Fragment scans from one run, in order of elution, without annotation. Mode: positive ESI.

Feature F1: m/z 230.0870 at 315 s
102.0351	10
130.0288	100
131.0305	5
148.0402	39

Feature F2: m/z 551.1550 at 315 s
227.0518	44
245.1349	52
287.1967	45
305.0965	78
309.0965	44
315.1144	62
331.2181	39
350.2277	40
356.0569	38
365.1281	50
384.2190	33
392.7029	100
397.0801	32
417.7100	32
438.3127	34
449.1784	59
454.2000	40
458.3844	32
491.2609	33
498.1942	47
506.1834	64
533.2310	35

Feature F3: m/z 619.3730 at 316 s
89.0617	78
131.0717	8
133.0855	100
133.0964	17
177.1077	33
177.1206	21
219.1263	9
221.1588	20
225.1306	13
253.1142	8
265.1569	10
283.1774	9
287.0523	9
338.1107	11
362.1504	8
381.2572	8
397.8556	8
434.2222	19
559.2049	9
587.2885	9
601.2975	17
619.3749	21

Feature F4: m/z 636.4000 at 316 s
88.0499	13
89.0583	12
125.1000	14
131.0744	23
133.0877	100
133.0949	30
143.1078	11
177.1167	47
205.1420	9
221.1364	9
231.1640	12
239.1089	9
264.1547	10
265.1651	12
275.1887	12
389.1567	11
488.2996	11
528.0930	11
564.2806	10
592.2723	9
619.3928	52
636.4065	13

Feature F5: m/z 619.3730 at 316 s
87.0451	10
89.0616	56
133.0857	100
135.1084	13
177.1100	12
177.1212	45
187.1348	10
187.1416	16
207.1248	14
214.1513	13
221.1475	11
298.1317	12
379.2155	19
380.1158	11
425.2883	10
438.7401	12
505.1650	11
508.2402	19
520.1097	13
587.2813	13
587.2979	13
597.7951	11

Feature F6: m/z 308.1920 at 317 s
262.2169	11
290.2118	100
291.2154	15

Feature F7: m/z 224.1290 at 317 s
69.0753	10
83.0917	8
96.0292	6
96.0778	9
96.0907	4
96.9335	4
97.9714	16
100.9302	7
124.0802	9
124.9034	19
125.0610	14
130.0771	4
137.9626	6
181.0976	7
195.0975	11
195.1139	10
196.1121	11
196.1738	6
197.1196	6
208.1138	100
209.1213	55
210.1247	9

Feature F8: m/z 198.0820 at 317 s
53.0023	5
55.0566	5
70.0249	8
70.0305	8
80.0092	10
83.0871	6
91.0546	6
98.0243	100
99.0086	44
99.0298	11
100.0109	5
115.0548	5
116.9809	11

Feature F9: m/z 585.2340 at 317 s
437.2390	100
438.2386	18

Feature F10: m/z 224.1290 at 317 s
72.0840	8
79.0558	20
96.0858	10
97.9706	37
105.0702	9
119.0909	11
124.8963	14
125.0615	22
137.9731	20
141.0700	9
168.0939	8
181.0904	27
182.0943	14
194.0996	16
195.1029	25
196.1039	28
196.1177	9
208.1109	100
208.1254	24
209.1167	39
209.1236	83
210.1203	12

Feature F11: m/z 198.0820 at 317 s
70.0295	7
72.9853	6
80.0104	6
80.0182	14
81.0221	5
83.0845	10
83.0911	10
98.0240	100
99.0062	16
99.0109	19
116.9791	6
116.9842	5
127.0555	4
156.0893	4

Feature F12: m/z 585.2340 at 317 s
273.9051	6
437.2346	100
437.2539	53
438.2410	20
438.2609	6
522.3096	8
536.7703	6
557.4258	6

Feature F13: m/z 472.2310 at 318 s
134.0648	40
239.1378	57
443.1573	38
450.2557	100

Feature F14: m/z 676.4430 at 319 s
345.0652	100
345.2642	64
369.0677	70
424.1006	67
659.3999	82

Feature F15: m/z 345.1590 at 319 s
88.0445	7
91.0522	7
100.0400	7
119.0823	5
125.1055	7
171.1201	7
181.0594	7
182.1547	7
222.1502	7
240.0711	5
247.1868	15
248.1171	7
257.1169	7
273.1641	100
273.1754	62
274.1732	14
283.1930	5
296.0743	5
301.1848	9
327.0538	10
328.1547	9
338.0792	6

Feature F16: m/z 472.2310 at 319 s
471.7446	1
472.2557	100
472.3217	1

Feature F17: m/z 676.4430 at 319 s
347.1876	75
405.7365	86
568.2385	100
603.6841	69
658.2600	86

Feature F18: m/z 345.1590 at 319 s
82.0352	8
100.0437	6
135.0822	9
150.1416	6
158.1045	5
164.0408	8
177.1439	7
189.0498	6
209.0914	5
214.0931	6
246.1301	10
247.1166	6
247.1341	8
247.1824	6
248.1224	16
264.1386	11
264.2112	5
273.1685	100
274.1100	6
274.1747	5
287.1758	6
327.1540	5

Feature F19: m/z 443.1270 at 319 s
229.0685	100
269.1031	9

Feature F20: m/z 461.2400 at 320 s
87.0445	27
89.0593	89
89.0658	84
90.0715	70
114.0740	26
114.0831	38
131.0725	26
133.0845	68
133.0912	26
144.0761	33
144.0931	33
177.1125	100
187.0796	21
195.0628	38
210.1174	63
214.1582	25
221.1490	35
265.1147	51
321.1619	22
335.1595	21
365.1672	22
380.2119	33

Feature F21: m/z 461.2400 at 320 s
89.0624	100
112.1181	11
133.0863	100
144.0661	9
144.0721	23
144.0833	22
166.0824	16
171.1133	8
177.1126	33
221.1339	14
221.1485	10
232.1326	24
263.1546	8
267.2185	9
270.1592	11
304.0508	17
309.2239	14
315.0673	8
331.1708	9
344.2003	9
360.1460	10
419.2292	10

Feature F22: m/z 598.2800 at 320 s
184.0741	100
185.0858	6
186.0900	5
534.8392	6
540.1879	7

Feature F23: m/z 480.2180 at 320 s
119.0416	8
136.0383	5
149.0219	7
150.0302	6
152.1187	8
171.1180	6
189.0620	8
207.0648	31
208.0728	10
217.0524	7
243.1812	5
265.1070	100
266.1055	12
266.1173	12
283.2193	13
359.2761	10
374.7946	5
379.2124	12
380.2498	7
403.2075	6
444.2639	6
463.2857	10

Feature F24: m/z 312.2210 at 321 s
81.0756	7
93.0698	5
120.0818	7
124.9928	5
137.0685	5
176.1417	7
176.1591	5
190.1227	5
194.1552	100
194.1664	16
195.1159	5
195.1550	9
198.1344	5
199.1521	5
201.0903	5
212.1637	40
212.1732	15
225.0766	5
231.1778	8
268.2187	7
276.2073	5
294.2303	6

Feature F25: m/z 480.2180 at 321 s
89.0653	11
124.9289	10
149.0233	17
149.0311	18
153.0940	12
207.0655	65
208.0597	10
212.1624	10
265.1050	100
265.1200	34
266.1150	20
288.1703	15
349.0836	11
352.3855	14
361.2154	17
363.1897	13
364.1614	12
382.2483	11
423.2417	20
450.7380	16
462.3305	11
480.2131	17

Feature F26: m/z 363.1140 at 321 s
154.0880	29
157.0786	25
157.0860	65
173.0648	15
188.1186	23
193.1038	13
229.0765	13
234.1583	18
237.1669	18
241.0108	19
242.1622	25
262.1365	13
263.1473	16
264.1625	24
265.1093	35
280.1914	17
281.1814	12
281.1971	20
305.0996	100
305.1175	16
320.0572	14
348.2216	12

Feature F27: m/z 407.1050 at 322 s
111.0490	40
129.0576	100
147.1196	41
149.0259	31
157.0684	38
171.0634	44
203.1557	29
224.1010	37
225.1799	26
230.0879	48
250.2124	39
277.1294	29
304.1843	42
310.2786	47
316.1584	26
326.2534	36
346.1717	43
347.1151	40
349.2197	38
354.3210	74
362.1963	47
362.2622	29

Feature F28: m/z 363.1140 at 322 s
70.0632	28
91.0535	30
105.0691	36
136.0753	49
154.0860	77
154.0934	45
155.0920	32
157.0824	100
166.0206	60
187.1166	26
204.0700	30
263.1421	48
281.2019	57
282.2887	73
305.0977	63
305.1082	35
305.1415	39
306.1067	32
317.1872	53
322.1869	41
328.1644	43
345.2178	32

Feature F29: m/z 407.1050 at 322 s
160.0736	43
161.0999	45
171.1022	53
190.0416	34
193.1104	51
209.1377	36
227.1525	70
244.0461	40
246.1765	35
250.1112	70
254.1099	35
259.1121	33
308.1531	37
308.1938	100
326.1360	46
326.1924	42
335.0849	39
336.7441	37
367.1249	44
367.1729	41
389.1948	55
390.1489	33

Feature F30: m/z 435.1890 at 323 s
100.1124	25
156.1365	7
237.1571	5
238.1465	13
238.2183	22
239.2186	5
255.2446	100
256.1544	5
256.2561	6
335.2289	5
335.2464	5
337.2512	27
338.2469	4

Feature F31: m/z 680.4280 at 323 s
87.0502	8
89.0638	23
99.0775	7
99.0844	14
113.0953	7
133.0877	74
133.0946	21
143.1083	13
177.1059	30
177.1150	46
239.1441	10
275.1829	9
283.1714	15
319.2240	7
429.2276	9
606.2524	7
606.8044	15
623.0621	7
663.4105	100
663.4479	27
664.3950	8
664.4302	37

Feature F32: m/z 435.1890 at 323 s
100.1118	13
100.1203	7
139.1139	6
155.1544	6
207.0628	5
237.1602	7
238.1456	14
238.2181	17
255.2431	100
256.2455	9
265.1053	9
335.2319	9
337.2500	32
338.2539	5

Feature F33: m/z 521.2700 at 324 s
80.0564	91
198.1512	47
199.1470	49
210.1523	67
225.0943	62
227.0837	45
233.0971	49
290.1683	51
310.1871	83
313.0863	50
313.1118	47
338.2042	71
359.1513	50
389.1900	70
433.1206	44
433.7599	53
436.2639	100
450.2915	73
468.1503	97
477.2331	56
480.0204	42
513.2985	65

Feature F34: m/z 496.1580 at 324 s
203.0796	23
232.0712	100
247.0622	17
247.0720	16
254.2184	6
257.1045	10
265.0952	6
265.1277	12
272.0973	16
273.1148	6
287.1055	10
297.1565	8
375.2716	9
384.1350	9
395.0841	8
398.1622	7
399.2687	26
451.2243	7
453.3322	9
459.2938	9
478.1819	11
479.2165	24

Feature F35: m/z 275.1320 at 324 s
70.0124	11
91.0531	10
91.0628	10
106.0621	7
117.0632	11
133.1031	18
144.0812	7
144.0912	12
146.1146	20
152.0826	12
153.0317	18
159.0864	15
160.0752	13
163.0550	11
164.1096	8
175.1147	25
187.1358	7
193.1015	7
194.1152	100
194.1331	24
201.1391	9
215.0244	19

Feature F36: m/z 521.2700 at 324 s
97.0446	10
112.1223	24
145.0296	10
149.0207	21
233.0769	13
258.0966	13
272.1467	10
284.1369	18
292.1165	15
295.1097	19
295.1222	13
303.1153	12
323.1970	21
383.1959	11
405.3047	11
423.1124	12
440.2917	20
454.7547	26
463.2332	13
477.3850	13
504.2657	15
521.2744	100

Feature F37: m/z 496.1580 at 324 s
196.1733	9
207.0642	8
232.0706	100
247.0720	11
254.1396	7
272.0986	9
272.1098	16
273.1027	19
326.0093	7
366.2436	7
371.7492	11
372.1859	11
374.0382	7
382.2308	8
399.2553	27
399.2718	12
409.2731	10
410.1335	9
418.0601	8
422.2336	21
479.2224	19
489.1234	9

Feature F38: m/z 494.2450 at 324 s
493.7477	1
494.2691	100

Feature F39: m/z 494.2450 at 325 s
494.2685	100

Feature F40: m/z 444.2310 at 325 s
108.0833	63
117.0730	44
120.0879	74
121.0754	42
137.0491	44
145.0952	34
169.0464	53
191.0799	50
213.1195	37
216.1027	43
229.0666	47
237.0731	43
243.0253	67
265.1147	45
286.0566	43
291.1877	35
317.2164	49
330.2522	50
344.1487	37
365.2835	100
375.1887	40
427.1841	33

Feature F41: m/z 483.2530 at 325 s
89.0603	84
99.0610	10
133.0884	100
140.0680	14
144.0785	56
157.0547	14
166.0799	14
177.0999	15
177.1164	56
187.0250	10
204.1479	23
248.1198	12
349.1853	17
352.1185	14
356.2067	15
392.9558	10
425.0438	22
437.2195	16
448.2693	11
448.2927	13
465.2482	13
466.2294	11

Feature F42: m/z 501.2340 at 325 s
149.0298	44
174.1499	38
177.1128	39
205.0808	29
251.1547	35
265.1026	39
265.1131	76
291.1003	36
347.1102	29
359.1703	29
382.1486	43
388.2426	29
402.2078	32
403.0947	50
403.1193	38
425.0389	38
443.8789	29
458.2627	40
466.1938	32
472.2502	100
472.2683	51
473.2614	52

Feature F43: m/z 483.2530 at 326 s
89.0618	100
112.1080	8
114.0735	8
133.0876	84
133.0993	18
144.0768	92
144.0868	24
175.1531	10
177.1083	18
177.1176	15
188.0984	10
207.0702	12
210.1020	9
217.1129	10
221.1376	13
232.1547	9
268.1168	9
312.1810	9
392.1588	9
393.2150	20
481.2627	10
483.2572	36

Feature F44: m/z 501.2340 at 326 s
140.0338	21
145.0603	15
151.1256	21
189.0636	19
229.0454	17
241.1971	27
263.0014	20
305.0999	29
395.6917	15
395.8690	18
403.1171	39
422.2667	16
432.6953	31
472.2519	100
472.7492	18
473.2661	41
483.2285	18
484.1490	33
492.2627	18

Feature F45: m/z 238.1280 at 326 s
208.1104	9
209.1208	16
222.1275	43
223.1359	100
224.1393	10

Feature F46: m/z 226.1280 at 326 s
109.1019	10
134.0974	5
144.1427	4
181.0898	6
182.0974	27
182.1057	9
183.1021	7
184.1193	5
196.1136	81
197.1196	31
198.1227	5
210.1269	100
211.1349	75
211.1462	14

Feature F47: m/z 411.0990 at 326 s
87.0464	8
111.0529	10
129.0560	16
156.1069	6
157.0429	5
157.0524	20
197.0449	69
215.0919	52
216.0999	7
237.0719	100
237.0819	65
238.0744	11
238.0871	5
330.1212	6
367.1522	6
371.2042	5
393.2299	11

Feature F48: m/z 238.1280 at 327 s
208.1153	10
209.1177	10
222.1294	47
223.1362	100
224.1397	10

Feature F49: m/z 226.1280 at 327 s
83.0900	5
91.0566	5
94.9479	5
98.9649	7
99.9762	5
105.0738	4
109.1019	6
128.0661	5
144.0875	4
144.1367	25
181.0958	4
182.0955	19
183.1043	16
184.1190	7
196.1112	94
196.1241	27
197.1213	35
198.1292	7
210.1287	100
211.1361	84
212.1403	14

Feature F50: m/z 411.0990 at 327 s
157.0518	18
197.0405	33
197.0533	9
215.0909	16
215.1013	6
237.0745	100
238.0784	7

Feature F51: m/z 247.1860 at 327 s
83.0606	87
84.0660	9
124.0912	7
165.1391	100
166.1418	7

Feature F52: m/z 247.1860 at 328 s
83.0607	100
165.1402	88

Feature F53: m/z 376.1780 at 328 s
121.0944	29
149.0257	100
188.0692	18
188.9468	21
189.0536	67
213.1250	18
213.1372	17
220.1835	20
235.0031	17
249.0527	25
249.0656	26
278.1018	25
278.2114	21
283.2340	18
302.7312	18
305.1078	17
318.0903	29
318.1095	66
319.0899	17
319.1024	22
359.2670	26
376.1826	50

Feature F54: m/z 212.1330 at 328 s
67.0524	36
70.0746	34
79.0546	90
81.0708	39
83.0891	36
86.0630	48
91.0537	74
93.0697	85
93.0795	85
96.0826	46
107.0880	67
109.1040	43
115.0582	27
128.0622	55
131.0959	46
153.1160	45
167.0635	30
170.0848	32
170.1085	51
171.1043	49
196.1112	100
197.1189	66

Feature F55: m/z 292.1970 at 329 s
91.0555	10
97.0910	8
107.0493	7
120.0840	7
135.1021	4
161.1275	5
164.1365	5
164.1485	11
167.0857	12
178.0720	5
180.0203	5
211.0634	7
243.1942	4
246.2116	5
246.2238	11
249.1305	5
274.2152	100
274.2308	24
275.2210	28

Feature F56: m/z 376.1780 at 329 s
100.0780	14
114.0902	13
149.0256	100
149.0369	15
149.9993	12
175.0527	14
182.1602	14
189.0521	23
190.0554	20
247.0953	20
249.0534	20
250.1207	17
255.1505	15
260.9904	23
276.1581	13
277.1711	26
277.2080	17
294.1642	13
294.2064	16
305.1066	26
318.0914	30
319.1064	28

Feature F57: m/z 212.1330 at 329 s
55.0563	14
69.0690	19
79.0527	15
81.0717	14
83.0901	52
88.9597	16
91.0526	14
91.0587	18
93.0704	75
93.0752	22
104.9599	19
107.0807	15
108.0924	17
109.1030	26
121.0993	19
142.1525	32
181.0934	13
182.0997	27
196.1106	100
196.1230	25
197.1190	64
198.1254	19

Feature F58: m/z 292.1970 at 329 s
79.0582	13
147.0885	9
173.1022	8
185.1370	11
187.0761	8
188.1341	7
191.1077	14
192.0754	17
194.1019	17
197.1139	10
201.0525	10
211.0754	8
234.0690	7
234.0936	7
239.1368	10
246.2196	21
256.2093	7
264.1752	8
265.0842	21
274.2179	100
275.2174	13
279.8329	13

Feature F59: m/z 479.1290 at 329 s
149.0210	6
149.0301	5
171.0046	5
207.0645	24
229.0479	100
230.0493	4
265.1101	31
421.1091	5

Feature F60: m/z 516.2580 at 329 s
131.0774	92
240.1395	88
372.1420	94
435.2993	100

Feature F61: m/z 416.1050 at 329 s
112.1219	13
125.0590	13
149.0231	20
170.0963	20
170.1473	24
189.0534	14
193.0342	14
196.1275	24
200.1688	11
207.0638	100
207.0803	28
265.1091	78
265.1254	39
266.1114	33
275.1693	14
287.0759	12
302.1761	16
305.1847	13
334.8448	11
335.2312	19
358.0923	28
359.1830	14

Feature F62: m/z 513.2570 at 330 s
89.0576	100
131.0714	15
133.0871	71
133.0957	14
134.0929	21
134.0980	31
144.0742	36
177.1088	27
177.1191	38
191.1216	15
199.1478	17
221.1279	27
221.1436	29
227.1258	16
303.2691	15
354.1211	26
367.1413	21
413.1823	15
415.2477	37
416.8009	16
438.2289	16
481.2613	23

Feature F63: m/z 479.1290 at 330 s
149.0262	9
207.0663	29
229.0475	100
230.0493	4
265.1074	25

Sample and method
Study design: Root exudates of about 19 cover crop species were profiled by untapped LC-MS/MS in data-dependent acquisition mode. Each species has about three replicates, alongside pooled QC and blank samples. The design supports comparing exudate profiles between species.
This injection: run type: blank
Study: CoverCrop RootExudates LCMS/MS DDA
Accession: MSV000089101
